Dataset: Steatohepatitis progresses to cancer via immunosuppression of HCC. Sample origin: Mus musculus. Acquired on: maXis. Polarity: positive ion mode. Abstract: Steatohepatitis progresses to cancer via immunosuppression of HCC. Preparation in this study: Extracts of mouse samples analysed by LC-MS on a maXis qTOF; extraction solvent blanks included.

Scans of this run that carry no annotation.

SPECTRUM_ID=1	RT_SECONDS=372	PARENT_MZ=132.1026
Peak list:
86.098 <71%>
87.105 <6%>
101.995 <2%>
118.029 <3%>
132.101 <100%>
$$$$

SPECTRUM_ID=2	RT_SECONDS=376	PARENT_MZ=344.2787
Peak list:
85.030 <38%>
119.083 <7%>
122.118 <8%>
130.064 <7%>
131.004 <11%>
144.105 <17%>
170.944 <9%>
193.001 <8%>
201.128 <7%>
223.236 <8%>
229.196 <8%>
233.104 <8%>
240.230 <9%>
249.139 <9%>
255.160 <7%>
268.795 <6%>
269.198 <12%>
271.134 <9%>
280.878 <6%>
283.097 <7%>
283.256 <16%>
285.208 <14%>
285.316 <7%>
287.145 <8%>
294.175 <8%>
295.165 <10%>
297.092 <6%>
298.148 <12%>
303.112 <11%>
306.178 <8%>
316.174 <9%>
327.145 <7%>
340.210 <12%>
342.159 <10%>
342.195 <10%>
344.277 <100%>
$$$$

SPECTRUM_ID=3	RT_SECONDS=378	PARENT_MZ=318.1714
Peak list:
95.092 <15%>
131.049 <11%>
155.110 <12%>
166.089 <11%>
176.074 <11%>
182.105 <12%>
188.067 <11%>
193.991 <17%>
196.115 <17%>
200.060 <9%>
202.060 <11%>
204.007 <11%>
206.094 <13%>
217.094 <13%>
220.944 <15%>
223.118 <10%>
224.029 <10%>
225.124 <13%>
234.139 <11%>
240.055 <10%>
242.097 <9%>
256.121 <14%>
258.151 <33%>
289.153 <35%>
293.153 <13%>
298.158 <35%>
307.167 <100%>
307.680 <11%>
308.667 <24%>
309.180 <12%>
315.668 <31%>
316.168 <11%>
316.284 <32%>
$$$$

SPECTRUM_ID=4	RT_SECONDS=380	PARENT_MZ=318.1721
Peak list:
107.086 <11%>
130.976 <7%>
145.099 <10%>
147.118 <7%>
158.999 <5%>
166.090 <6%>
167.027 <8%>
177.103 <5%>
205.058 <5%>
206.069 <5%>
232.136 <6%>
240.131 <6%>
249.192 <7%>
250.126 <6%>
253.194 <10%>
255.205 <5%>
262.134 <7%>
266.840 <6%>
271.177 <5%>
280.247 <6%>
283.197 <5%>
287.164 <6%>
296.145 <6%>
298.163 <13%>
299.238 <10%>
300.138 <7%>
300.278 <5%>
306.666 <100%>
307.166 <57%>
308.156 <5%>
315.673 <11%>
316.289 <10%>
316.657 <5%>
$$$$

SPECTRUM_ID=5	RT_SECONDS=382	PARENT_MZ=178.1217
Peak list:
85.069 <11%>
104.053 <9%>
119.054 <11%>
131.001 <12%>
149.013 <34%>
155.032 <15%>
167.009 <9%>
178.124 <100%>
$$$$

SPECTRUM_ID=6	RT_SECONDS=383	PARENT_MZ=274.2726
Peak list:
83.089 <7%>
95.087 <7%>
118.077 <5%>
157.020 <3%>
167.030 <7%>
180.079 <6%>
182.106 <6%>
191.137 <4%>
193.008 <7%>
202.171 <7%>
224.125 <17%>
226.235 <8%>
227.094 <5%>
240.127 <7%>
244.161 <8%>
245.151 <16%>
245.255 <5%>
251.723 <9%>
256.231 <5%>
256.262 <40%>
259.126 <8%>
262.149 <7%>
264.938 <3%>
272.148 <5%>
274.272 <100%>
$$$$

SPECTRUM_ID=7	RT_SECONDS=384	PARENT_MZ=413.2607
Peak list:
98.981 <60%>
100.044 <43%>
113.094 <66%>
137.132 <47%>
187.149 <62%>
201.112 <49%>
215.174 <55%>
235.064 <60%>
255.068 <45%>
257.228 <57%>
263.026 <51%>
269.152 <47%>
301.138 <47%>
302.141 <55%>
320.097 <55%>
320.201 <51%>
321.162 <47%>
322.070 <60%>
331.216 <49%>
337.205 <100%>
338.203 <47%>
339.151 <55%>
339.221 <100%>
341.208 <49%>
350.994 <70%>
357.282 <47%>
369.218 <85%>
378.196 <51%>
383.026 <45%>
393.200 <51%>
393.298 <53%>
395.123 <51%>
396.298 <55%>
397.306 <57%>
398.295 <47%>
411.244 <51%>
$$$$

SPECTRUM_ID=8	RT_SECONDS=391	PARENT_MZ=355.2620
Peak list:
84.082 <10%>
85.101 <10%>
93.075 <10%>
99.116 <8%>
105.073 <8%>
107.085 <9%>
123.080 <13%>
131.091 <7%>
133.098 <17%>
159.076 <7%>
185.132 <8%>
186.140 <10%>
193.104 <9%>
205.988 <11%>
206.080 <8%>
213.165 <17%>
216.159 <8%>
217.196 <9%>
222.162 <12%>
223.147 <21%>
235.131 <11%>
247.166 <9%>
255.202 <9%>
257.193 <8%>
260.969 <11%>
263.201 <9%>
263.247 <7%>
264.958 <11%>
266.180 <10%>
294.091 <12%>
301.200 <7%>
319.119 <9%>
319.227 <7%>
348.102 <7%>
351.153 <11%>
355.262 <100%>
$$$$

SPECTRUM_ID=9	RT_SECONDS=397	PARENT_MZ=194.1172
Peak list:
89.058 <4%>
99.121 <7%>
120.083 <30%>
124.965 <13%>
135.043 <26%>
177.009 <9%>
177.114 <12%>
194.116 <100%>
$$$$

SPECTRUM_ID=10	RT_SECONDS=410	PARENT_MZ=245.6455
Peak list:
106.091 <10%>
109.096 <6%>
121.101 <10%>
124.088 <10%>
149.011 <13%>
156.074 <9%>
169.088 <17%>
176.148 <11%>
184.111 <11%>
186.094 <17%>
187.144 <7%>
188.100 <17%>
191.101 <17%>
193.099 <14%>
203.118 <10%>
207.125 <16%>
212.105 <17%>
214.168 <9%>
216.120 <12%>
217.073 <8%>
225.131 <100%>
227.128 <28%>
229.156 <13%>
234.138 <32%>
240.097 <13%>
$$$$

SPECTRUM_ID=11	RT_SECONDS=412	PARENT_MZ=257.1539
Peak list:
83.088 <20%>
143.056 <17%>
147.113 <12%>
157.071 <14%>
162.135 <10%>
170.079 <13%>
171.084 <14%>
172.071 <11%>
172.098 <10%>
178.097 <25%>
183.887 <10%>
191.100 <14%>
197.101 <40%>
203.060 <10%>
207.120 <25%>
213.118 <12%>
216.125 <31%>
217.127 <27%>
224.243 <11%>
225.134 <100%>
231.180 <12%>
233.128 <22%>
234.136 <89%>
235.089 <12%>
237.135 <16%>
243.143 <23%>
246.148 <54%>
251.090 <12%>
255.093 <12%>
$$$$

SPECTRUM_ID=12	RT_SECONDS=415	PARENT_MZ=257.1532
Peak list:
93.072 <18%>
95.089 <10%>
149.129 <13%>
151.072 <9%>
153.069 <11%>
156.062 <9%>
159.068 <10%>
183.108 <8%>
186.083 <12%>
203.108 <9%>
216.127 <7%>
225.078 <10%>
225.133 <100%>
226.124 <8%>
227.129 <7%>
229.075 <7%>
234.140 <71%>
236.126 <10%>
237.142 <23%>
239.103 <13%>
239.148 <11%>
243.143 <23%>
246.144 <31%>
255.145 <8%>
$$$$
